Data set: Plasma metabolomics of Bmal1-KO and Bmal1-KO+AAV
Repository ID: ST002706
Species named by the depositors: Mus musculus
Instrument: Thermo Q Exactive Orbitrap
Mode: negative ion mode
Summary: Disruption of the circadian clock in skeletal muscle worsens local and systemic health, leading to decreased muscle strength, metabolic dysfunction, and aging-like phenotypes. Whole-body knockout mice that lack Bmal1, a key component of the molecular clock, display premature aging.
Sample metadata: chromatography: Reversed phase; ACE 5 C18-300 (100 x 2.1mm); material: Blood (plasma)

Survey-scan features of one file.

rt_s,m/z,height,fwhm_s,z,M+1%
487,201.038,1.2e5,6,-,-
487,405.177,3.4e5,3,1,23
487,260.023,3.4e5,2,1,10
487,231.041,2.9e5,3,1,11
487,158.082,2.6e5,3,-,-
487,157.012,4.5e5,17,1,5
487,190.928,3.0e5,26,-,-
487,146.938,2.9e5,27,-,-
487,363.165,2.6e5,3,1,18
487,323.070,2.6e5,3,1,15
487,162.023,1.4e5,3,-,-
487,287.125,1.4e5,3,1,14
487,387.127,1.1e5,3,1,18
487,176.017,1.3e5,3,1,10
488,230.996,5.5e5,3,1,9
488,259.072,5.1e5,2,1,14
488,262.091,3.7e5,2,1,17
488,215.082,1.2e5,2,1,15
488,359.097,1.7e5,2,1,18
489,274.033,1.1e5,2,-,-
489,218.996,4.8e5,3,1,9
489,290.064,3.1e5,4,-,-
489,303.017,3.4e5,2,1,11
489,190.050,1.4e5,3,1,14
489,285.170,1.2e5,2,1,19
490,178.297,1.7e5,2,-,-
490,201.113,3.9e5,2,1,11
490,297.004,2.1e5,4,-,-
490,137.024,5.3e5,3,1,7
490,77.039,1.5e5,2,-,-
490,262.011,1.4e5,3,-,-
491,236.009,5.7e5,3,1,11
491,308.008,3.0e5,3,1,15
491,447.077,2.5e5,2,1,21
491,183.029,2.3e5,2,1,6
491,214.027,1.8e5,2,-,-
491,160.842,1.2e5,2,-,-
491,580.130,1.2e5,2,1,37
491,158.119,1.8e5,3,-,-
491,162.839,1.3e5,2,-,-
491,263.104,1.0e5,2,-,-
491,404.192,4.9e5,2,1,20
491,387.165,3.8e5,2,1,24
491,261.134,1.9e5,2,-,-
491,261.087,5.7e5,2,-,-
491,314.025,5.5e5,4,1,11
491,263.028,2.8e5,3,1,11
491,455.068,6.7e5,2,1,20
492,443.166,1.9e5,2,1,22
492,212.092,1.0e5,2,1,12
493,421.136,3.7e5,2,1,22
493,157.050,1.6e5,3,1,10
493,263.139,1.4e5,2,1,15
493,399.165,1.3e5,3,1,20
493,255.088,1.2e5,2,1,12
493,290.013,5.0e5,2,-,-
493,375.130,1.9e5,2,1,18
493,92.983,2.4e5,2,-,-
493,238.069,1.1e5,3,-,-
494,167.038,1.3e5,3,1,12
494,431.191,1.8e5,2,1,23
494,227.128,3.0e5,3,1,11
494,401.181,1.7e5,3,1,17
494,199.058,6.1e5,3,1,8
495,203.002,2.3e5,3,1,8
495,327.108,1.2e5,2,1,15
495,383.098,1.7e5,2,1,19
495,273.091,6.7e5,3,1,13
496,334.981,1.4e5,3,1,13
496,157.011,3.1e5,6,1,5
496,248.960,1.8e5,6,-,-
497,376.064,2.9e5,2,1,17
497,165.019,8.5e5,3,-,-
497,243.080,2.1e5,2,1,12
497,240.085,2.0e5,2,1,10
497,243.171,1.7e5,2,1,14
497,324.015,1.7e5,2,-,-
497,261.123,1.2e5,2,1,23
497,296.979,2.0e5,1,-,-
497,241.119,1.5e5,2,1,10
498,151.040,1.2e5,3,-,-
498,158.847,1.6e5,1,-,-
498,170.833,1.5e5,1,-,-
498,168.836,1.2e5,2,-,-
498,271.958,1.2e5,5,-,-
498,521.085,1.1e5,2,1,20
498,280.992,4.6e5,5,-,-
498,404.191,4.3e5,2,1,21
498,197.807,3.7e5,1,-,-
498,195.811,3.2e5,1,-,-
498,480.003,1.7e5,2,1,15
498,325.981,1.3e5,4,-,-
498,199.806,2.0e5,1,-,-
498,514.980,1.8e5,3,-,-
498,255.821,1.4e5,2,-,-
498,311.124,1.2e5,2,-,-
498,212.264,1.1e5,3,-,-
498,257.818,1.3e5,2,-,-
498,617.200,1.3e5,2,1,40
498,357.931,1.2e5,3,-,-
499,261.007,8.6e5,2,1,10
499,341.960,2.7e5,4,1,10
499,728.136,2.7e5,2,1,39
499,80.964,2.3e5,1,-,-
499,475.100,1.7e5,2,1,41
499,210.993,1.6e5,5,-,-
499,681.983,1.6e5,2,1,54
499,293.954,1.0e5,3,-,-
499,132.044,5.8e5,3,1,10
499,212.320,3.4e5,2,-,-
499,211.679,3.2e5,3,-,-
499,705.059,2.0e5,2,1,32
499,360.069,6.4e5,3,1,20
499,573.078,3.8e5,2,1,24
499,212.323,3.5e5,1,-,-
499,79.954,2.4e5,2,-,-
499,462.968,1.9e5,4,1,30
499,295.963,1.3e5,4,-,-
499,217.106,1.3e5,3,-,-
499,292.961,1.2e5,2,-,-
499,641.102,1.1e5,2,1,18
499,162.055,2.4e5,2,-,-
499,80.964,1.9e5,1,-,-
499,243.990,1.7e5,3,-,-
499,286.089,1.4e5,3,-,-
500,281.984,1.7e5,5,-,-
500,493.983,1.3e5,2,1,30
500,269.961,2.9e5,6,-,-
500,283.069,2.1e5,3,-,-
500,356.098,2.1e5,2,1,12
500,179.035,1.7e5,2,-,-
500,385.113,1.4e5,3,1,24
501,203.093,1.2e5,3,-,-
501,158.082,4.1e5,3,1,7
501,304.122,2.0e5,2,1,16
501,296.979,1.8e5,2,-,-
501,347.976,5.1e5,2,-,-
501,324.015,1.6e5,2,1,15
502,267.992,1.2e5,6,1,18
502,317.033,6.6e5,3,1,13
502,153.019,6.5e5,3,1,8
502,224.001,1.4e5,5,-,-
502,256.065,1.2e5,3,1,15
502,340.994,1.7e5,3,1,14
502,193.049,1.1e5,3,1,10
503,239.997,6.1e5,3,1,13
503,310.000,1.4e5,3,1,16
503,317.123,6.5e5,2,1,16
503,269.100,5.7e5,2,1,12
503,214.108,2.8e5,3,1,13
503,171.066,2.0e5,3,1,10
504,166.051,6.6e5,3,1,9
504,274.111,1.4e5,2,1,18
505,229.144,5.7e5,3,1,12
505,246.038,1.2e5,2,1,13
505,307.139,2.7e5,2,1,15
505,433.113,2.5e5,3,1,26
505,287.186,1.5e5,2,1,16
505,121.029,8.3e5,3,1,7
505,222.026,2.1e5,2,1,7
505,220.061,1.5e5,3,1,15
505,258.038,1.1e5,3,1,15
505,190.051,6.1e5,2,1,11
505,233.006,4.6e5,3,1,11
505,301.038,3.4e5,3,1,13
505,174.023,1.4e5,2,-,-
505,170.082,1.4e5,3,1,9
506,295.129,7.0e5,2,1,15
506,152.035,1.0e5,3,-,-
507,145.087,2.1e5,22,1,9
507,215.092,1.4e5,4,1,11
507,232.117,1.3e5,2,1,17
508,186.113,7.1e5,2,1,10
508,157.012,3.5e5,22,-,-
508,257.102,1.3e5,3,1,14
508,213.963,1.2e5,3,-,-
508,130.087,5.9e5,2,1,6
508,308.072,2.4e5,2,1,11
508,230.056,1.3e5,2,1,8
508,284.111,1.1e5,2,1,15
508,367.184,1.0e5,2,1,18
509,199.097,1.2e5,3,1,12
509,242.996,2.8e5,3,1,8
510,206.028,1.3e5,2,1,15
511,157.087,1.3e5,4,1,11
511,385.140,3.9e5,2,1,22
511,328.041,3.9e5,3,1,13
511,250.025,2.8e5,2,1,10
511,74.024,5.2e5,2,1,3
511,407.121,3.8e5,2,1,27
511,243.123,1.7e5,3,1,12
511,322.024,1.5e5,3,1,14
511,277.044,1.3e5,2,1,11
511,371.134,3.5e5,3,1,22
511,304.080,2.1e5,3,1,16
511,187.097,1.0e5,21,-,-
511,332.125,8.4e5,2,1,18
512,272.057,2.6e5,3,1,11
512,211.024,1.9e5,2,-,-
512,126.092,1.7e5,3,-,-
